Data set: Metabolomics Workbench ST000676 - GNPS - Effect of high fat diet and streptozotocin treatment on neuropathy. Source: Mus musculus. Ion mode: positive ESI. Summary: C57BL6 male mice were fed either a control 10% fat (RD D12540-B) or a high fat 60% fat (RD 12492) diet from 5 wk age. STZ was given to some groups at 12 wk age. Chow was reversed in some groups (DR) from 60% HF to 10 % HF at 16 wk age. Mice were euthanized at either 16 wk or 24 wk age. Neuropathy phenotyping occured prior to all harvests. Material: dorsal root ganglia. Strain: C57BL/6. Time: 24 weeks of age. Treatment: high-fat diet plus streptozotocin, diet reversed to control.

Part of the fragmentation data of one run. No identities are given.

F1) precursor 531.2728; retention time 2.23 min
strong (>30%): 531.2761
medium (5-30%): 119.0851
weak (<5%): 59.0600 129.0506 133.0641 235.1506 263.1279 275.2728 275.2938 301.1439 307.1260 397.1960 397.2216 411.1827 449.3452 471.2726 471.3002 472.2839 472.3120 473.2771 496.3227 513.3074 513.3601 513.3969 529.5737

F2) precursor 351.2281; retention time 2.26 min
strong (>30%): 127.0723 351.2279
medium (5-30%): 239.1927 310.1701 334.2966
weak (<5%): 59.0638 109.0996 133.0994 135.0844 149.0590 151.1035 152.0956 163.1455 179.1094 291.1961 298.9301 315.3085 333.3105 334.3116

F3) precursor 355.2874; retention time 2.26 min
strong (>30%): 295.1950
medium (5-30%): 355.2825
weak (<5%): 263.2346 296.2020 313.2064 337.3130

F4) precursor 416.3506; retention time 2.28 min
strong (>30%): 295.1971 296.2017 356.2227 416.3445
medium (5-30%): 59.0627 153.1037 297.2074 297.2820 355.2188 399.2484 399.3103
weak (<5%): 119.0817 123.1150 279.2377 314.2042 335.2596 355.2530 356.2507 381.2650 381.3498 399.2767 399.3563

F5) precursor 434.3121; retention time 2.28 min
strong (>30%): 434.3102
medium (5-30%): 59.0629 353.3112 375.2956 375.3092 381.3270 393.1253 393.1816 399.2788 417.2982 417.3490
weak (<5%): 57.0746 88.1161 91.0348 157.1062 229.1381 253.1598 295.2893 311.1829 393.1547 399.3302 417.2165 417.2698

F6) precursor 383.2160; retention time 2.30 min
strong (>30%): 301.1405 301.2144 383.2176
medium (5-30%): 135.0797 157.1027 163.1120 205.1582 261.1846 271.1410 323.3118 365.3407
weak (<5%): 81.0706 102.1269 104.9949 107.0474 119.0846 123.1151 149.0605 149.1022 175.1159 189.1277 197.1346 253.1989 282.2810 323.2320 327.2104 347.3192 365.1870

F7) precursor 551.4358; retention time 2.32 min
strong (>30%): 184.0735 295.1986 551.4391
medium (5-30%): 185.0769 282.2703 310.3098 450.3657 491.1864 491.2734 533.3726
weak (<5%): 124.9951 242.2849 255.1093 282.3204 282.3358 464.3076 491.1357 491.1978 493.3271 515.3621

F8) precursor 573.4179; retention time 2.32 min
strong (>30%): 453.1841 573.4111
medium (5-30%): 513.2623
weak (<5%): 59.0618 88.1094 146.9836 197.0900 217.0517 242.2837 256.9658 261.0368 261.0522 295.1497 301.1474 317.1832 426.3294 469.1208 471.2096 513.1008 513.3071 514.2905 514.3135

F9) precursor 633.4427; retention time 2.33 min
strong (>30%): 573.3519 573.4178
medium (5-30%): 242.2744 242.2867 243.2905 261.0414 282.2779 352.3252 377.1233 377.2007
weak (<5%): 282.3249 295.1961 355.1024 355.2860 377.1363 453.1963 509.2443 551.4398 573.2796 573.3228

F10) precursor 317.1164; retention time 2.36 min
strong (>30%): 317.1142
medium (5-30%): 256.9590 256.9733
weak (<5%): 79.0574 98.9733 131.0846 135.0770 197.1059 254.1396 276.1327 299.3105 300.1976 300.2306 300.2795

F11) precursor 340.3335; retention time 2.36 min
strong (>30%): 59.0626 282.2802 340.3335
medium (5-30%): 323.2958
weak (<5%): 93.0764 95.0843 123.1142 282.2266 282.3068 299.1846 305.2847 312.3351 322.2804 322.3495

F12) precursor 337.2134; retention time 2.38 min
strong (>30%): 59.0627 337.2144
medium (5-30%): 279.0933 310.3128
weak (<5%): 280.3000 296.1929 306.2820 319.2186 319.2749

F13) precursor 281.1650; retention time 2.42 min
strong (>30%): 149.0219 150.0256 151.0267
medium (5-30%): 206.0865 207.0904 281.1609
weak (<5%): 94.0381 121.0280 122.0292 123.0370 205.0808

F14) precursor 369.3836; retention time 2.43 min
strong (>30%): 135.0783 282.2737 310.2848 334.3197 351.3415 352.3200
medium (5-30%): 58.0692 69.0746 88.1115 95.0865 109.0987 115.0678 121.0939 135.0464 140.1446 155.0780 183.2005 217.1992 247.1662 256.2635 267.1384 282.2087 282.2941 309.1727 312.2653 319.2704
weak (<5%): 333.2495 351.3698

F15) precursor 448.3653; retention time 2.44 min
strong (>30%): 448.3618
medium (5-30%): 59.0626 388.2420
weak (<5%): 147.0818 147.1152 149.0250 310.3079 335.2559 371.2021 381.3210 385.3002 385.3481 387.3004 388.2245 389.2987 390.3327 395.3612 404.2510 407.2008 413.2211 413.2409 413.3401 430.3720 431.2293 431.2624 431.3043 431.3304 431.3641

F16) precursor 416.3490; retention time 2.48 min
strong (>30%): 59.0626 416.3534
medium (5-30%): 356.2509 358.3502 398.2825 399.2563 399.3382
weak (<5%): 88.1147 119.0798 135.0767 173.0955 191.1395 199.0794 237.1797 297.2994 299.1629 335.2986 338.2929 339.3152 367.2857 399.3593

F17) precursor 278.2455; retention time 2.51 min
strong (>30%): 149.0224 278.2447
medium (5-30%): 98.9763 158.0111 205.0844
weak (<5%): 69.0736 115.0671 123.0809 167.0590 195.0848 218.0680 261.1469 261.2484

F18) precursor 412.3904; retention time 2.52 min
strong (>30%): 412.3875
medium (5-30%): 59.0625 371.2267 376.3242
weak (<5%): 58.8913 88.1135 143.1094 149.1353 268.2991 302.1353 377.3352 377.3528 394.3759 394.4083 395.3429 395.4099

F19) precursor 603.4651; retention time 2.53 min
strong (>30%): 321.2136
medium (5-30%): 542.2415
weak (<5%): 59.0629 321.2446 325.1841 339.2270 348.2814 377.2338 542.2677 567.3334

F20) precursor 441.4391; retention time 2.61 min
strong (>30%): 321.2092 383.3111 441.4403
medium (5-30%): 59.0637 88.1127 381.2323 383.2966
weak (<5%): 179.1814 352.3353 370.2934 381.1097 381.2663 383.3340 424.3554

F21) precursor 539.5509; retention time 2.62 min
strong (>30%): 270.2781 503.4590
medium (5-30%): 479.2049 539.5532
weak (<5%): 184.0736 270.3165

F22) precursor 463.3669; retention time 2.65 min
strong (>30%): 463.3650
medium (5-30%): 88.1119 403.2144
weak (<5%): 59.0624 126.0212 149.0544 165.0836 295.2260 297.0805 342.0182 376.2480 385.2838 427.3546 428.3151 445.3864 446.1110

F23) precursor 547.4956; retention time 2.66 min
strong (>30%): 460.3888 547.4960
medium (5-30%): 88.1119 269.3037 292.2076 487.2262 530.3776
weak (<5%): 268.2981 486.2473 487.2843 488.2789 502.4541 509.3441 509.3636

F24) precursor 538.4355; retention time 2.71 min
strong (>30%): 184.0723 502.4583
medium (5-30%): 397.3258 480.2598 520.3837
weak (<5%): 104.1043 363.3244 390.3340 478.2581 520.3615 520.4024

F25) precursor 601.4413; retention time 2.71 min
strong (>30%): 601.4434
medium (5-30%): 592.9213
weak (<5%): 59.0648 71.0645 88.1106 89.0572 133.0825 177.1095 199.1314 213.1528 221.1350 225.2628 238.1602 269.2851 293.0247 301.1550 313.3254 323.3556 441.2574 460.9156 480.7870 481.2284 481.2761 488.4180 497.1299 519.2407 541.1232 593.4142

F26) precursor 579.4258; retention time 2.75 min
strong (>30%): 301.1399
medium (5-30%): 579.4290
weak (<5%): 543.3294 570.9081

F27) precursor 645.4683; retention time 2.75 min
strong (>30%): 645.4755
medium (5-30%): 297.3089 367.2544 585.1851 628.4573 636.9586
weak (<5%): 149.0239 349.2312 585.2926

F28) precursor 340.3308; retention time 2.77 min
strong (>30%): 59.0630 322.3470 323.2974
medium (5-30%): 95.0820 121.0998 123.1151 175.1498 197.1267 280.3058 281.1430 282.2786 322.3047 323.1905 323.2169
weak (<5%): 60.0511 81.0691 84.0811 88.1160 102.1256 247.2422 305.1088 322.1814

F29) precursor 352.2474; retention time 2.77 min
strong (>30%): 74.0977 334.3195
medium (5-30%): 59.0629 240.0652 294.1758 334.3386 335.2884
weak (<5%): 79.0516 83.0901 135.1097 212.0630 274.9345 323.1499 335.2626

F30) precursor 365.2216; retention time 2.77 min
strong (>30%): 365.2208
medium (5-30%): 58.0668 140.1420 235.0890 251.0818 252.0882 253.0992 350.2028
weak (<5%): 149.0253 208.0734 209.0587 223.0908 224.0642 226.1776 236.0706 236.0860 238.0667 238.0872 252.1868 265.1056 266.0981 305.2494 308.7809 308.7922 320.2943 338.3011 347.2229 348.3209

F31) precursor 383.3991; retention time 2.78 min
strong (>30%): 88.1133 301.1404 383.4044
medium (5-30%): 296.2935 323.2298 365.3165
weak (<5%): 81.0709 102.1242 102.1328 107.0927 135.1220 144.0499 147.1197 151.1312 157.0990 159.1089 163.1517 225.1695 261.1942 322.9888 324.3181

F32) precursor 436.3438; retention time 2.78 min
strong (>30%): 88.1132 436.3488
medium (5-30%): 149.0226 261.0403 354.2653 376.2585 376.3352 377.1263 391.2894 419.3684
weak (<5%): 141.1199 172.1451 217.0446 217.0538 261.0557 365.3221 375.9561 377.1446 378.2887 379.3298 383.3346 395.0984 400.3178 418.3011

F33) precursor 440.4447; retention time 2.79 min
strong (>30%): 88.1131 440.4426
medium (5-30%): 59.0631 198.9949 320.2247 363.3217 380.2575 382.3722 399.2581 405.3651 422.3886 423.2454 423.3435 423.3667
weak (<5%): 102.1285 123.1133 203.1378 296.2820 365.3194 382.3156 405.3780 422.3683

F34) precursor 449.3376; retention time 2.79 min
strong (>30%): 59.0615 449.3430
weak (<5%): 59.0689 74.0970 213.1425 295.3183 340.2664 348.2327

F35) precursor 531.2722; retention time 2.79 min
strong (>30%): 119.0867 531.2729
medium (5-30%): 397.1961
weak (<5%): 59.0613 81.0367 111.0460 129.0506 133.0607 133.0752 149.0596 157.0955 235.1550 261.1162 263.1316 271.1144 307.1079 315.2219 397.2121 411.1642 411.1897 471.1777 472.2905 473.2204

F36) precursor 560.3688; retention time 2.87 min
strong (>30%): 282.3163 560.3730
medium (5-30%): 501.2938
weak (<5%): 104.1080 149.0209 256.2977 282.2874 355.3155 419.3435 501.3140 501.3239 519.2644 528.4755 528.4992 543.3168

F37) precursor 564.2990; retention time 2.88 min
strong (>30%): 443.2249 504.2780 564.2996
medium (5-30%): 256.3029 257.2988 461.2367
weak (<5%): 161.9622 423.3567 486.2772 503.2568 505.2853 547.3380

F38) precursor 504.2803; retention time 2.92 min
strong (>30%): 443.2227 504.2815
medium (5-30%): 256.2980 364.8525 365.3531 461.2339
weak (<5%): 88.1118 140.1444 141.1446 153.0884 161.9608 252.1881 313.2819 341.3068 342.3716 364.3216 391.3215 391.3571 392.3349 444.2267 469.3267 469.3514 469.3684 486.3985 487.2847 487.3445 487.4069 502.6874

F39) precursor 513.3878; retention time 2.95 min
strong (>30%): 240.2335 256.2971 504.8670
medium (5-30%): 59.0615 89.0665 102.1242 257.3041 327.2082 379.1525 452.2655 459.4211 513.3879
weak (<5%): 144.9428 163.1129 258.1879

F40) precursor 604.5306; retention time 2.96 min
strong (>30%): 256.2969
medium (5-30%): 279.1514 280.1570 309.3059 325.2528 397.2793
weak (<5%): 215.1231 296.2995 313.2740 463.3973 469.2861 586.4152 587.4206

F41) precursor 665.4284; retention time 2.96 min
strong (>30%): 656.9173 665.4314
medium (5-30%): 247.2031 256.2952 257.3055 291.2357 593.8376 593.8804
weak (<5%): 256.3202 605.3196 648.3480

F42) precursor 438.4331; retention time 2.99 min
strong (>30%): 438.4297
medium (5-30%): 239.1497 378.1323 421.3645
weak (<5%): 59.0686 84.0811 88.1151 141.1465 149.1355 218.0585 235.1648 256.3012 257.9579 261.0466 262.0473 266.2824 284.3043 377.1161 380.2087 380.3546 396.3783 397.2499 403.3099 403.3463 420.3035 420.3345 421.2743 421.3412

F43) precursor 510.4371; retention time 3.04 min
strong (>30%): 493.4127 510.4395
medium (5-30%): 184.0732
weak (<5%): 88.1118 89.0617 104.1062 125.1026 133.0854 177.1122 256.2985 256.3167 283.1733 299.2944 343.3118 449.2304 449.2487 449.3888 492.3246 492.3560

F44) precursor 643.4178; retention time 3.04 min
strong (>30%): 634.9070 643.4199
medium (5-30%): 165.0930 256.2982 257.3020 258.3067 365.1414 583.2084 635.4067
weak (<5%): 131.0685 147.0823 169.0372 247.2039 256.3116 282.3099 509.2144 553.2314 561.2796 571.8202 571.8472 634.9382 641.3890

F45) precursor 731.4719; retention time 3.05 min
strong (>30%): 722.9617 731.4707
medium (5-30%): 291.2310 714.5338
weak (<5%): 71.0886 149.0967 165.0909 175.0977 184.0721 247.2003 256.3000 257.3010 335.2686 477.2265 513.2546 615.2780 658.3449 659.8842 714.4071 723.4464

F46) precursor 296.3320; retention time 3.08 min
strong (>30%): 149.0226 296.3309
medium (5-30%): 205.0856 279.1580
weak (<5%): 121.0278

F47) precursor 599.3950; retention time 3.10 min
strong (>30%): 590.8782 599.3920
medium (5-30%): 85.1012 121.0663 247.2078 257.2994 291.2289 519.2992 527.8025 591.3861
weak (<5%): 71.0891 165.0891 256.2899 256.3092 301.1298 301.1381 302.1366 315.3053 335.2520 483.1875 487.4350 527.8172 539.1556 539.1958 541.2289 571.2728 582.4638 589.0151

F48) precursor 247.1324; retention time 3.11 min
strong (>30%): 163.1087 169.9665 230.1467
medium (5-30%): 107.0504 130.0538 135.0779 149.0941 155.0641 186.9903 212.1309
weak (<5%): 81.0696 121.0632 135.0875

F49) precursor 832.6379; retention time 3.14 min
strong (>30%): 815.6027 832.6309
medium (5-30%): 488.2247 772.5036 772.5396
weak (<5%): 133.0845 177.1082 265.1711 407.1600 487.2226 487.2456 488.2701 519.3790 547.2541 633.4155 647.5806 647.6032 690.5139 728.7010 734.5751 745.4622 770.0323 771.4987 772.4340 815.6509

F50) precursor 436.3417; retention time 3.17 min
strong (>30%): 74.0970 261.0415 377.1318 383.3353 395.0866 418.3756 419.2297 419.3164 419.3641
medium (5-30%): 57.0681 59.0590 74.1025 109.0973 121.0315 127.1027 149.0198 149.0347 157.0805 197.1138 217.0569 342.3623 368.2889 377.1198 378.3381 391.2865 401.2220 418.2809 418.3242

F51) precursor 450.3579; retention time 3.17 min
strong (>30%): 88.1127 368.2832 450.3555
medium (5-30%): 59.0630 390.2625 432.3868
weak (<5%): 104.9901 322.3043 364.2681 415.2453 415.3057
